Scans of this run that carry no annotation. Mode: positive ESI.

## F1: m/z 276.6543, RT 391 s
- 246.995 (13)
- 228.981 (13)
- 216.981 (57)
- 210.970 (15)
- 198.967 (30)
- 192.958 (17)
- 190.965 (70)
- 185.074 (10)
- 184.074 (100)
- 180.957 (22)
- 172.954 (15)
- 167.024 (16)
- 166.066 (12)
- 163.016 (14)
- 162.946 (29)
- 154.942 (12)
- 149.014 (24)
- 136.932 (15)
- 131.001 (11)
- 125.002 (17)
- 112.991 (25)
- 104.110 (33)

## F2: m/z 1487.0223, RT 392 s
- 993.691 (10)
- 992.688 (35)
- 991.684 (69)
- 497.349 (26)
- 496.345 (100)
- 184.075 (7)
- 104.109 (4)

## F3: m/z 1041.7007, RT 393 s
- 1041.700 (32)
- 548.369 (5)
- 547.365 (27)
- 546.362 (100)
- 528.351 (5)
- 497.349 (24)
- 496.345 (99)
- 478.334 (6)
- 184.075 (39)
- 104.109 (15)

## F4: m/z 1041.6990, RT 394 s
- 1041.699 (24)
- 548.367 (5)
- 547.364 (26)
- 546.361 (97)
- 528.350 (5)
- 497.348 (25)
- 496.344 (100)
- 478.333 (6)
- 184.074 (44)
- 104.108 (16)

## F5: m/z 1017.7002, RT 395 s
- 1017.701 (18)
- 523.363 (13)
- 522.360 (44)
- 497.348 (17)
- 496.344 (65)
- 185.078 (4)
- 184.074 (100)
- 104.108 (6)

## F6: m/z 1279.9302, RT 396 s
- 1279.928 (13)
- 759.580 (12)
- 758.578 (26)
- 523.364 (6)
- 522.360 (24)
- 185.077 (6)
- 184.074 (100)

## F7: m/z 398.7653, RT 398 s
- 356.219 (5)
- 355.218 (26)
- 339.214 (5)
- 338.213 (16)
- 337.207 (100)
- 331.217 (16)
- 320.203 (5)
- 319.196 (34)
- 296.298 (14)
- 283.266 (4)
- 216.980 (4)
- 184.075 (8)
- 163.017 (12)
- 125.001 (8)
- 109.103 (4)
- 98.986 (5)

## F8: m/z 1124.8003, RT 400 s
- 782.567 (15)
- 781.565 (40)
- 780.561 (100)
- 722.491 (13)
- 721.485 (31)
- 598.494 (8)
- 597.493 (21)
- 575.507 (6)
- 146.983 (20)

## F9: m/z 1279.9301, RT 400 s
- 1279.931 (29)
- 760.587 (6)
- 759.581 (22)
- 758.578 (49)
- 523.364 (15)
- 522.361 (53)
- 185.078 (6)
- 184.075 (100)

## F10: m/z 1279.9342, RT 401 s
- 1279.934 (26)
- 760.587 (6)
- 759.583 (20)
- 758.579 (46)
- 523.365 (15)
- 522.362 (54)
- 185.078 (5)
- 184.075 (100)
- 104.109 (4)

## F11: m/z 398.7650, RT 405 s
- 356.225 (4)
- 355.217 (15)
- 339.220 (7)
- 338.209 (17)
- 337.207 (100)
- 332.216 (5)
- 331.219 (12)
- 320.200 (7)
- 319.197 (37)
- 313.207 (4)
- 296.296 (9)
- 216.979 (6)
- 184.073 (10)
- 163.015 (17)
- 125.000 (8)

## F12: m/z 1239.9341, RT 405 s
- 1239.932 (15)
- 1237.910 (7)
- 782.561 (6)
- 781.554 (8)
- 780.556 (18)
- 760.574 (7)
- 759.575 (21)
- 758.577 (39)
- 722.494 (5)
- 567.208 (5)
- 483.366 (19)
- 482.364 (73)
- 480.348 (12)
- 185.076 (7)
- 184.074 (100)
- 104.105 (4)

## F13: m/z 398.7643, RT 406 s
- 355.217 (19)
- 339.216 (8)
- 338.210 (20)
- 337.206 (100)
- 331.218 (13)
- 320.201 (11)
- 319.196 (30)
- 296.297 (12)
- 283.267 (5)
- 216.982 (4)
- 184.072 (8)
- 163.017 (13)
- 125.002 (5)

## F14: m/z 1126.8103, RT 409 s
- 782.564 (13)
- 781.560 (49)
- 780.557 (100)
- 723.490 (4)
- 722.484 (9)
- 721.481 (29)
- 598.492 (7)
- 597.488 (16)
- 575.508 (5)
- 146.983 (12)

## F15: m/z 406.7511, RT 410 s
- 355.218 (26)
- 353.180 (25)
- 351.165 (63)
- 338.211 (40)
- 337.206 (88)
- 336.174 (32)
- 335.169 (58)
- 334.166 (37)
- 333.156 (57)
- 331.215 (22)
- 327.163 (21)
- 319.194 (44)
- 270.967 (20)
- 189.004 (22)
- 184.074 (100)
- 183.037 (15)
- 181.027 (19)
- 163.015 (64)
- 151.017 (17)
- 125.022 (18)
- 124.999 (35)
- 86.097 (17)

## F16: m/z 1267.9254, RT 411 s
- 1267.924 (23)
- 760.583 (5)
- 759.577 (20)
- 758.574 (42)
- 511.363 (13)
- 510.358 (48)
- 508.378 (5)
- 185.077 (5)
- 184.074 (100)
- 104.108 (4)

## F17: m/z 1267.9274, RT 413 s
- 1267.937 (13)
- 1265.948 (14)
- 760.581 (6)
- 759.577 (19)
- 758.573 (40)
- 511.364 (6)
- 510.359 (24)
- 509.381 (21)
- 508.379 (68)
- 185.078 (6)
- 184.074 (100)
- 104.108 (10)

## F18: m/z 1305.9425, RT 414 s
- 1305.943 (18)
- 781.561 (12)
- 780.555 (23)
- 760.588 (4)
- 759.575 (17)
- 758.574 (35)
- 597.485 (5)
- 575.507 (5)
- 549.380 (12)
- 548.377 (45)
- 185.075 (5)
- 184.074 (100)
- 104.108 (10)

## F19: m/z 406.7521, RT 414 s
- 355.219 (13)
- 353.180 (19)
- 352.174 (11)
- 351.164 (19)
- 337.205 (100)
- 335.167 (69)
- 334.170 (12)
- 333.154 (33)
- 331.217 (26)
- 320.199 (11)
- 319.198 (32)
- 264.271 (11)
- 255.068 (13)
- 241.055 (18)
- 199.023 (14)
- 193.036 (12)
- 189.006 (19)
- 184.074 (72)
- 170.995 (16)
- 165.027 (11)
- 163.017 (48)
- 125.000 (41)

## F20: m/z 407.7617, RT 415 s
- 355.218 (28)
- 353.183 (20)
- 352.178 (16)
- 338.205 (29)
- 337.205 (100)
- 336.172 (26)
- 335.169 (81)
- 334.168 (42)
- 333.153 (41)
- 331.216 (14)
- 329.131 (17)
- 327.164 (17)
- 319.197 (41)
- 201.032 (14)
- 189.009 (19)
- 184.077 (78)
- 181.030 (16)
- 163.016 (56)
- 155.012 (14)
- 140.987 (18)
- 125.001 (32)
- 123.117 (14)

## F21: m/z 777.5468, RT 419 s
- 777.546 (5)
- 722.485 (16)
- 721.483 (77)
- 598.491 (18)
- 597.489 (100)
- 595.471 (7)
- 576.510 (13)
- 575.506 (57)
- 503.330 (7)
- 502.332 (22)
- 479.336 (5)
- 478.329 (19)
- 465.240 (6)
- 239.239 (5)
- 184.074 (36)
- 164.994 (7)
- 146.982 (80)

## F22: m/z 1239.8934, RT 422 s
- 760.583 (8)
- 759.576 (28)
- 758.575 (67)
- 185.076 (6)
- 184.074 (100)

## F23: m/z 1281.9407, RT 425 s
- 1281.939 (13)
- 759.578 (11)
- 758.573 (25)
- 525.377 (6)
- 524.374 (22)
- 185.077 (6)
- 184.074 (100)

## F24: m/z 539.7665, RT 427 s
- 539.772 (8)
- 537.289 (4)
- 479.332 (8)
- 478.323 (7)
- 366.346 (6)
- 341.322 (17)
- 340.322 (100)
- 337.207 (17)
- 284.265 (9)
- 283.260 (47)
- 270.108 (4)
- 244.135 (5)
- 212.136 (8)
- 212.104 (5)
- 211.135 (52)
- 197.123 (4)
- 184.072 (16)
- 128.107 (4)
- 102.096 (6)

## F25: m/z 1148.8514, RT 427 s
- 782.567 (8)
- 781.560 (34)
- 780.555 (77)
- 760.581 (6)
- 759.578 (17)
- 758.574 (29)
- 722.487 (13)
- 721.482 (22)
- 598.489 (7)
- 597.493 (14)
- 575.506 (6)
- 184.073 (100)
- 146.983 (13)

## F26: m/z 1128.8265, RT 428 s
- 782.563 (11)
- 781.560 (49)
- 780.556 (100)
- 723.488 (6)
- 722.486 (16)
- 721.486 (34)
- 598.491 (8)
- 597.490 (18)
- 575.515 (9)
- 184.074 (11)
- 146.982 (19)

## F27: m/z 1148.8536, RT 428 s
- 782.568 (9)
- 781.558 (24)
- 780.555 (55)
- 760.583 (6)
- 759.579 (14)
- 758.577 (33)
- 722.489 (8)
- 721.483 (17)
- 598.489 (5)
- 597.489 (16)
- 546.353 (5)
- 524.367 (5)
- 185.076 (8)
- 184.074 (100)
- 146.984 (7)
- 104.108 (4)
- 86.099 (5)

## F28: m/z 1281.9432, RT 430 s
- 1281.942 (30)
- 760.584 (7)
- 759.578 (23)
- 758.575 (51)
- 525.378 (15)
- 524.375 (56)
- 185.078 (5)
- 184.074 (100)
- 104.108 (4)

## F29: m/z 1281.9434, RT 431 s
- 1281.943 (31)
- 760.584 (6)
- 759.579 (23)
- 758.576 (52)
- 525.378 (15)
- 524.375 (56)
- 185.077 (5)
- 184.074 (100)
- 104.108 (4)

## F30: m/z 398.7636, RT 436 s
- 355.216 (18)
- 338.209 (18)
- 337.208 (100)
- 331.217 (15)
- 320.198 (6)
- 319.197 (33)
- 313.209 (7)
- 296.296 (5)
- 295.194 (5)
- 184.073 (7)
- 163.017 (19)
- 125.000 (6)
- 86.097 (4)

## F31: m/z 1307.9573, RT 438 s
- 1307.956 (22)
- 760.580 (6)
- 759.578 (19)
- 758.574 (46)
- 551.393 (14)
- 550.390 (52)
- 185.076 (4)
- 184.074 (100)

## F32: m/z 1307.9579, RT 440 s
- 1307.957 (24)
- 780.553 (6)
- 760.587 (5)
- 759.579 (21)
- 758.575 (45)
- 552.403 (5)
- 551.394 (18)
- 550.388 (46)
- 184.074 (100)
- 104.105 (6)

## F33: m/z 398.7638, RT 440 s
- 356.222 (8)
- 355.217 (23)
- 338.210 (18)
- 337.206 (100)
- 331.214 (10)
- 319.195 (34)
- 313.207 (4)
- 311.293 (8)
- 296.297 (7)
- 295.196 (5)
- 184.075 (13)
- 163.016 (19)
- 125.001 (10)
- 86.100 (7)

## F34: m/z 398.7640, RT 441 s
- 355.219 (22)
- 349.225 (5)
- 339.212 (4)
- 338.210 (19)
- 337.207 (100)
- 331.219 (18)
- 320.201 (7)
- 319.196 (42)
- 311.294 (5)
- 295.197 (6)
- 184.073 (10)
- 163.015 (26)
- 124.999 (5)

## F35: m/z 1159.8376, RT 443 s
- 1157.843 (5)
- 1157.334 (15)
- 1156.835 (10)
- 1156.332 (7)
- 783.567 (5)
- 782.568 (25)
- 781.561 (43)
- 780.558 (100)
- 778.552 (7)
- 778.048 (7)
- 777.539 (6)
- 758.576 (9)
- 723.482 (6)
- 722.489 (14)
- 721.479 (28)
- 598.496 (6)
- 597.489 (23)
- 576.516 (6)
- 575.504 (10)
- 502.334 (11)
- 184.073 (34)
- 146.983 (16)

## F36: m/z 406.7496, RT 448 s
- 353.178 (15)
- 352.178 (16)
- 351.162 (19)
- 337.206 (76)
- 336.166 (27)
- 335.169 (95)
- 334.170 (25)
- 333.156 (29)
- 331.216 (23)
- 319.195 (24)
- 283.120 (16)
- 281.097 (17)
- 255.065 (16)
- 189.007 (32)
- 185.011 (25)
- 184.074 (100)
- 181.027 (36)
- 170.995 (24)
- 163.017 (80)
- 157.015 (24)
- 140.987 (15)
- 125.000 (81)

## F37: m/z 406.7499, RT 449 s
- 355.214 (13)
- 353.176 (16)
- 351.159 (18)
- 337.200 (30)
- 336.171 (18)
- 335.168 (60)
- 334.170 (27)
- 333.155 (28)
- 331.138 (12)
- 319.193 (22)
- 279.083 (13)
- 211.032 (17)
- 203.021 (19)
- 191.003 (17)
- 189.008 (18)
- 185.010 (16)
- 184.074 (100)
- 174.991 (23)
- 163.014 (58)
- 157.016 (17)
- 125.000 (38)
- 104.110 (17)

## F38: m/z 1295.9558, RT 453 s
- 1295.953 (20)
- 760.583 (5)
- 759.577 (17)
- 758.573 (42)
- 539.394 (14)
- 538.390 (48)
- 185.076 (6)
- 184.073 (100)
- 104.109 (5)

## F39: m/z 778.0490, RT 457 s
- 722.485 (24)
- 721.482 (71)
- 598.491 (23)
- 597.488 (100)
- 576.510 (12)
- 575.506 (45)
- 502.333 (9)
- 478.329 (6)
- 465.239 (5)
- 184.074 (22)
- 164.993 (8)
- 146.982 (86)
- 86.097 (5)

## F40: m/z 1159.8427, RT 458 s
- 1157.846 (8)
- 1157.330 (10)
- 1156.838 (7)
- 806.577 (7)
- 782.561 (12)
- 781.559 (49)
- 780.555 (100)
- 778.546 (5)
- 778.052 (9)
- 777.547 (7)
- 758.573 (13)
- 723.477 (5)
- 722.489 (9)
- 721.481 (29)
- 598.490 (7)
- 597.487 (25)
- 575.503 (8)
- 503.329 (5)
- 502.326 (10)
- 478.330 (9)
- 184.073 (40)
- 146.981 (12)

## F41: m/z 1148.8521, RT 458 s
- 782.558 (7)
- 781.559 (22)
- 780.555 (50)
- 759.579 (16)
- 758.571 (28)
- 722.483 (7)
- 721.482 (15)
- 598.495 (4)
- 597.487 (11)
- 575.503 (5)
- 185.078 (5)
- 184.073 (100)
- 146.983 (13)

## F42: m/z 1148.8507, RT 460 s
- 782.563 (8)
- 781.562 (22)
- 780.558 (41)
- 760.587 (5)
- 759.572 (13)
- 758.573 (36)
- 721.484 (15)
- 597.491 (12)
- 575.510 (5)
- 185.076 (5)
- 184.074 (100)
- 146.985 (11)

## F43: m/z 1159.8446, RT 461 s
- 1157.326 (18)
- 1156.830 (12)
- 1156.317 (5)
- 808.587 (6)
- 784.599 (5)
- 782.556 (15)
- 781.560 (52)
- 780.560 (100)
- 777.567 (5)
- 759.574 (11)
- 758.563 (15)
- 722.488 (22)
- 721.481 (35)
- 598.496 (11)
- 597.489 (28)
- 575.504 (14)
- 503.336 (6)
- 502.330 (14)
- 478.331 (7)
- 198.089 (13)
- 184.074 (72)
- 146.981 (19)

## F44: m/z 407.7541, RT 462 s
- 352.185 (25)
- 337.203 (45)
- 336.171 (30)
- 335.167 (69)
- 334.171 (40)
- 333.151 (56)
- 331.134 (17)
- 319.189 (18)
- 225.043 (18)
- 203.019 (21)
- 189.007 (25)
- 184.074 (66)
- 181.051 (15)
- 181.028 (20)
- 176.986 (16)
- 170.994 (33)
- 168.980 (15)
- 166.999 (16)
- 163.016 (100)
- 153.022 (18)
- 125.001 (53)
- 86.098 (32)

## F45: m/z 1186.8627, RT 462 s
- 857.595 (8)
- 856.584 (13)
- 835.607 (5)
- 834.611 (8)
- 798.519 (5)
- 797.513 (5)
- 782.558 (8)
- 781.557 (25)
- 780.552 (47)
- 759.582 (10)
- 758.572 (21)
- 722.475 (6)
- 721.477 (15)
- 673.528 (5)
- 597.489 (9)
- 575.514 (4)
- 184.074 (100)
- 146.983 (7)

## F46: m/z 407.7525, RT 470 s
- 355.218 (26)
- 351.159 (16)
- 337.206 (58)
- 336.168 (16)
- 335.167 (53)
- 334.169 (35)
- 333.166 (23)
- 319.196 (23)
- 241.048 (16)
- 229.031 (23)
- 205.018 (22)
- 203.024 (16)
- 200.027 (16)
- 191.001 (42)
- 189.012 (22)
- 184.073 (78)
- 183.031 (22)
- 176.987 (21)
- 170.996 (16)
- 167.034 (19)
- 163.017 (100)
- 125.001 (56)

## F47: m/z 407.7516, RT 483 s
- 352.184 (13)
- 351.171 (16)
- 337.206 (63)
- 335.166 (41)
- 334.169 (41)
- 333.159 (13)
- 258.007 (17)
- 241.051 (17)
- 227.054 (13)
- 225.043 (14)
- 203.019 (16)
- 189.007 (28)
- 184.074 (100)
- 181.026 (14)
- 176.984 (13)
- 174.991 (21)
- 163.015 (72)
- 153.019 (17)
- 151.002 (14)
- 149.011 (19)
- 131.001 (13)
- 125.000 (51)

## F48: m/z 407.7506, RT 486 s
- 355.218 (13)
- 352.184 (14)
- 337.206 (39)
- 337.170 (14)
- 335.165 (41)
- 334.168 (33)
- 333.151 (23)
- 283.263 (13)
- 215.021 (17)
- 189.003 (20)
- 185.014 (16)
- 184.073 (100)
- 183.032 (13)
- 181.022 (26)
- 169.011 (21)
- 165.023 (18)
- 163.017 (65)
- 153.023 (14)
- 147.119 (16)
- 143.002 (16)
- 130.998 (15)
- 125.002 (34)

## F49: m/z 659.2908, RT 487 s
- 659.292 (100)
- 639.301 (3)
- 583.257 (4)
- 470.118 (3)
- 362.197 (3)
- 330.832 (3)
- 249.202 (3)
- 217.005 (3)
- 189.127 (3)
- 184.073 (5)
- 176.985 (4)
- 164.149 (3)

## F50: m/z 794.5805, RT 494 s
- 794.572 (20)
- 736.500 (7)
- 735.498 (15)
- 612.507 (8)
- 611.504 (20)
- 589.522 (7)
- 185.077 (6)
- 184.073 (100)
- 146.982 (20)

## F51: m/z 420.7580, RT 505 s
- 367.194 (91)
- 355.193 (19)
- 337.178 (29)
- 335.167 (25)
- 334.169 (18)
- 239.058 (21)
- 203.021 (17)
- 189.006 (48)
- 187.006 (28)
- 185.010 (21)
- 184.075 (100)
- 181.032 (16)
- 171.029 (16)
- 170.992 (16)
- 166.065 (16)
- 165.022 (19)
- 163.016 (83)
- 154.960 (15)
- 149.009 (16)
- 143.002 (18)
- 125.001 (55)
- 86.097 (20)

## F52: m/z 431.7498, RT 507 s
- 420.261 (13)
- 419.254 (32)
- 283.267 (15)
- 237.042 (12)
- 217.020 (10)
- 215.037 (23)
- 197.012 (14)
- 191.000 (18)
- 189.006 (33)
- 184.073 (100)
- 183.006 (11)
- 181.024 (18)
- 169.021 (13)
- 168.997 (11)
- 166.999 (20)
- 163.015 (65)
- 156.986 (11)
- 140.984 (33)
- 137.001 (11)
- 130.999 (20)
- 125.001 (28)
- 86.097 (14)

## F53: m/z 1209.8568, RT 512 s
- 830.560 (4)
- 829.558 (16)
- 828.556 (38)
- 808.580 (6)
- 807.575 (16)
- 806.573 (34)
- 785.597 (5)
- 784.591 (8)
- 770.481 (7)
- 769.479 (13)
- 747.494 (6)
- 646.487 (6)
- 645.489 (12)
- 623.502 (5)
- 185.076 (6)
- 184.073 (100)
- 146.982 (7)

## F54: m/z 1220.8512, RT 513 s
- 830.570 (6)
- 829.562 (20)
- 828.555 (44)
- 808.583 (6)
- 807.579 (14)
- 806.576 (31)
- 770.488 (9)
- 769.479 (15)
- 647.492 (4)
- 646.487 (5)
- 645.491 (14)
- 623.510 (4)
- 185.077 (6)
- 184.073 (100)
- 146.981 (5)

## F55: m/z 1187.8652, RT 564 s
- 833.586 (5)
- 832.586 (8)
- 810.592 (5)
- 809.596 (7)
- 808.580 (14)
- 807.581 (6)
- 806.568 (14)
- 805.558 (10)
- 804.548 (25)
- 787.602 (6)
- 786.597 (9)
- 784.585 (9)
- 783.570 (13)
- 782.573 (23)
- 760.595 (5)
- 749.509 (5)
- 746.482 (7)
- 745.483 (13)
- 723.488 (6)
- 621.489 (10)
- 184.074 (100)
- 146.982 (6)

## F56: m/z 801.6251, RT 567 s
- 745.480 (14)
- 622.490 (5)
- 621.485 (24)
- 599.508 (6)
- 185.077 (8)
- 184.073 (100)
- 146.981 (8)

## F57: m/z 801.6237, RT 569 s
- 745.481 (10)
- 622.492 (4)
- 621.485 (19)
- 185.076 (6)
- 184.073 (100)
- 146.982 (8)

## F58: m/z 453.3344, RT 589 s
- 453.332 (10)
- 188.037 (13)
- 187.036 (100)

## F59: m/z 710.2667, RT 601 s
- 687.254 (8)
- 685.246 (8)
- 671.226 (12)
- 670.238 (27)
- 669.238 (86)
- 668.241 (32)
- 667.241 (100)
- 653.219 (5)
- 652.209 (5)
- 651.212 (8)
- 433.116 (5)
- 383.085 (6)
- 363.175 (5)

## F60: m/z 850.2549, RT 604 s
- 577.527 (9)
- 445.118 (8)
- 431.088 (9)
- 430.086 (16)
- 429.087 (30)
- 373.086 (15)
- 372.103 (12)
- 371.100 (37)
- 361.037 (7)
- 359.025 (54)
- 357.066 (28)
- 356.073 (34)
- 355.068 (100)
- 341.016 (11)
- 303.025 (11)
- 299.061 (54)
- 297.081 (19)
- 285.011 (18)
- 281.051 (12)
- 223.063 (30)
- 184.070 (23)
- 167.056 (14)

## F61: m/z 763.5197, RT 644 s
- 760.584 (6)
- 186.079 (4)
- 185.076 (12)
- 184.073 (100)
- 101.072 (81)

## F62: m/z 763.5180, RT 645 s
- 760.587 (7)
- 185.076 (15)
- 184.073 (100)
- 101.071 (27)

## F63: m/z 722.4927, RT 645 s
- 685.442 (11)
- 664.459 (20)
- 663.453 (28)
- 608.394 (34)
- 607.393 (70)
- 552.335 (36)
- 551.330 (100)
- 497.277 (9)
- 496.267 (18)
- 495.266 (97)
- 440.204 (7)
- 439.203 (17)

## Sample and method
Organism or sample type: Mus musculus
MS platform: impact
Health: colorectal cancer
Method: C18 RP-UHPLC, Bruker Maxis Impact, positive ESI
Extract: methanol-water (1:1)
Material: caecum tissue
Dataset: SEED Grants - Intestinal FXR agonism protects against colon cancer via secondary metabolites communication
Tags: SEED Grants, Mouse, GNPS, Metabolomics
